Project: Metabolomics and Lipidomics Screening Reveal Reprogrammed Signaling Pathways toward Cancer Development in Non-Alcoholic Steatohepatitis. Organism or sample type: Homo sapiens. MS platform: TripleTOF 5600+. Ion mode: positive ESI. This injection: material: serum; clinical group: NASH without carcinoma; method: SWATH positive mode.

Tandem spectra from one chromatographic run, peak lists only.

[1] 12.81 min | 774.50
70.064:52 86.095:73 120.079:100 129.102:80 130.062:43 159.093:86 217.081:41 762.901:99 763.405:86 763.908:41 764.254:43 765.255:32 765.373:36 765.447:30

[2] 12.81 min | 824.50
86.096:68 120.080:86 129.101:78 159.091:100 762.899:51 763.401:56 803.455:47 805.544:73 806.793:51 806.925:56 807.169:49 807.712:44 808.381:51 810.396:45

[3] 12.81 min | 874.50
86.097:31 120.081:40 129.102:39 159.092:43 853.083:44 854.285:53 854.410:44 855.051:30 855.633:100 856.769:46 856.871:44 857.448:32 858.013:45 860.424:31

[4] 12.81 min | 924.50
907.997:42 908.127:43 909.308:47 909.420:78 910.468:32 910.611:62 910.795:63 911.470:34 912.071:100 913.227:35 913.320:31 913.404:38 914.745:37 915.326:34

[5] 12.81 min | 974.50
969.118:18 969.315:16 970.462:18 970.555:15 970.628:38 970.722:38 970.874:20 971.320:31 971.559:19 971.849:29 971.976:57 972.101:100 972.658:18 972.860:35

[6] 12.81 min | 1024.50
1004.912:21 1005.293:75 1006.045:23 1006.545:26 1006.711:100 1007.582:28 1008.107:70 1008.296:65 1009.559:24 1009.636:24 1009.761:51 1010.499:26 1011.099:30 1012.541:52

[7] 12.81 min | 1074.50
1050.858:49 1051.104:67 1051.377:51 1051.510:100 1051.669:51 1053.040:54 1061.910:77 1062.578:47

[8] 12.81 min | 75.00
53.003:15 53.038:8 54.007:3 56.052:7 57.072:4 58.067:9 59.049:100 60.050:7 60.082:3 61.039:14 65.037:3 69.045:8 70.069:6 72.083:4

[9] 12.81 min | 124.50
57.072:15 58.064:58 59.048:41 65.039:35 72.080:15 73.063:30 78.034:16 91.051:16 114.089:20 115.088:14 117.066:14 118.086:100 121.028:35 122.097:14

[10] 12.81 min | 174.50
77.039:30 105.069:31 117.069:29 128.063:34 129.068:29 130.066:56 135.048:35 135.102:59 136.042:28 149.023:100 152.144:40 162.112:33 163.041:38 169.077:28

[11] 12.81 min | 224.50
77.038:8 105.033:19 117.069:9 129.067:7 130.067:7 139.038:7 145.099:7 149.022:34 159.065:11 163.073:33 181.085:100 182.086:15 205.157:29 209.154:9

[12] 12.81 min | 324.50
111.117:36 112.894:44 171.111:42 197.927:32 201.052:100 202.056:42 219.057:96 279.230:48 293.173:34 305.160:36 311.134:37 316.130:47 320.292:70 321.127:63
